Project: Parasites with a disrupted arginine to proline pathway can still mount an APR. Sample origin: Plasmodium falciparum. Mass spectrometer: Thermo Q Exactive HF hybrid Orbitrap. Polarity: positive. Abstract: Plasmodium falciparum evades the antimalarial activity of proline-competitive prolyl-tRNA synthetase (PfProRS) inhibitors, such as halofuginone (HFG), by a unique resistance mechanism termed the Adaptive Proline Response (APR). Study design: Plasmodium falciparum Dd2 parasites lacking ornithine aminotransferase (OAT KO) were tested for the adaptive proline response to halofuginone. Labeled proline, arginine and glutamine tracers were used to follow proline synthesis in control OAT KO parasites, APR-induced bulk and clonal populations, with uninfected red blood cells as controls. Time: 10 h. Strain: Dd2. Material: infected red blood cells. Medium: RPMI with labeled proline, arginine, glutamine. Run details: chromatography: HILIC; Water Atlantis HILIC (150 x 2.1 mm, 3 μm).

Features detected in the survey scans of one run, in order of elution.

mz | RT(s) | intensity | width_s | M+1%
212.120 | 380 | 4.0e5 | 8 | -
364.247 | 380 | 1.7e6 | 10 | 22
278.247 | 380 | 1.6e6 | 6 | 20
374.268 | 380 | 1.5e6 | 13 | 25
308.221 | 380 | 1.4e6 | 8 | 23
195.088 | 380 | 5.7e5 | 29 | -
102.128 | 380 | 4.9e5 | 4 | -
170.081 | 380 | 4.4e5 | 9 | 11
196.169 | 380 | 3.6e6 | 3 | -
244.227 | 380 | 2.5e6 | 8 | 17
262.216 | 380 | 1.5e6 | 7 | 18
286.273 | 381 | 6.8e5 | 8 | 21
118.065 | 381 | 7.1e5 | 3 | -
336.252 | 381 | 2.7e6 | 6 | 23
260.221 | 381 | 1.9e6 | 7 | 16
114.066 | 381 | 7.5e5 | 6 | -
158.027 | 382 | 2.0e6 | 6 | -
404.315 | 382 | 5.9e5 | 12 | 27
91.054 | 382 | 7.8e5 | 8 | -
144.982 | 383 | 1.5e6 | 3 | -
118.065 | 383 | 7.4e5 | 3 | -
502.292 | 383 | 7.2e5 | 3 | 26
163.133 | 383 | 4.5e5 | 49 | -
475.325 | 383 | 4.5e5 | 4 | -
100.075 | 383 | 3.2e6 | 2 | -
453.343 | 383 | 1.9e6 | 3 | 25
365.323 | 383 | 1.0e6 | 7 | -
476.306 | 383 | 4.7e5 | 4 | 25
227.175 | 383 | 3.8e5 | 4 | -
290.211 | 383 | 3.8e5 | 8 | -
187.225 | 384 | 1.9e6 | 3 | -
365.287 | 384 | 1.3e6 | 7 | 13
156.138 | 384 | 7.2e5 | 9 | 10
236.114 | 384 | 6.7e5 | 18 | -
158.027 | 385 | 2.1e6 | 4 | -
118.065 | 385 | 7.2e5 | 2 | -
141.000 | 385 | 6.8e5 | 9 | -
216.085 | 385 | 1.0e6 | 6 | -
196.169 | 386 | 3.6e6 | 2 | -
163.133 | 386 | 4.2e5 | 2 | -
100.075 | 386 | 3.3e6 | 2 | -
203.052 | 386 | 6.0e5 | 2 | -
124.087 | 387 | 1.7e6 | 5 | -
100.075 | 387 | 3.3e6 | 3 | -
74.096 | 387 | 9.4e5 | 15 | -
118.065 | 387 | 6.9e5 | 2 | -
346.237 | 387 | 4.3e5 | 9 | -
264.232 | 388 | 2.5e6 | 5 | 18
246.206 | 388 | 2.3e6 | 7 | 15
124.087 | 388 | 1.8e6 | 1 | -
195.036 | 389 | 4.3e5 | 1 | -
322.237 | 389 | 2.5e6 | 6 | 20
350.232 | 389 | 5.0e5 | 9 | -
286.237 | 389 | 4.1e5 | 8 | 20
203.052 | 390 | 1.0e6 | 4 | 6
118.065 | 390 | 6.3e5 | 3 | -
158.027 | 390 | 1.9e6 | 3 | -
216.085 | 390 | 9.5e5 | 4 | -
196.170 | 391 | 3.6e6 | 6 | -
246.242 | 391 | 1.5e6 | 6 | 15
377.287 | 391 | 9.3e5 | 11 | 12
100.076 | 391 | 3.3e6 | 3 | -
141.000 | 391 | 6.9e5 | 1 | -
293.084 | 392 | 6.2e5 | 7 | 11
234.185 | 392 | 4.9e5 | 8 | -
294.206 | 392 | 1.4e6 | 7 | 19
248.200 | 392 | 1.4e6 | 7 | 16
194.115 | 392 | 6.4e5 | 26 | 12
139.123 | 392 | 5.0e5 | 9 | -
165.113 | 392 | 1.2e6 | 2 | -
171.149 | 392 | 5.6e5 | 19 | -
165.113 | 393 | 1.4e6 | 8 | -
158.027 | 393 | 1.6e6 | 1 | -
187.225 | 394 | 1.3e6 | 1 | -
118.065 | 394 | 7.4e5 | 2 | -
141.000 | 394 | 7.3e5 | 4 | -
199.189 | 394 | 5.0e5 | 1 | -
100.076 | 394 | 3.4e6 | 6 | -
216.085 | 395 | 1.2e6 | 7 | -
130.159 | 395 | 1.1e6 | 2 | -
100.112 | 395 | 6.3e5 | 9 | -
91.054 | 396 | 6.9e5 | 7 | -
182.985 | 396 | 5.0e5 | 1 | -
163.133 | 396 | 4.8e5 | 19 | -
141.958 | 396 | 4.7e5 | 1 | -
378.299 | 396 | 2.2e6 | 19 | -
172.133 | 396 | 7.6e5 | 30 | -
187.225 | 397 | 1.6e6 | 3 | -
141.000 | 397 | 6.3e5 | 2 | -
102.128 | 397 | 2.0e6 | 1 | -
165.113 | 397 | 1.4e6 | 6 | -
143.118 | 397 | 9.3e5 | 9 | -
178.159 | 397 | 3.9e5 | 7 | 15
232.190 | 397 | 1.8e6 | 6 | -
74.096 | 397 | 1.3e6 | 10 | -
130.159 | 397 | 1.0e6 | 4 | -
116.107 | 397 | 4.6e5 | 12 | -
102.128 | 398 | 2.1e6 | 1 | -
158.027 | 398 | 1.9e6 | 2 | -
118.065 | 398 | 6.8e5 | 4 | -
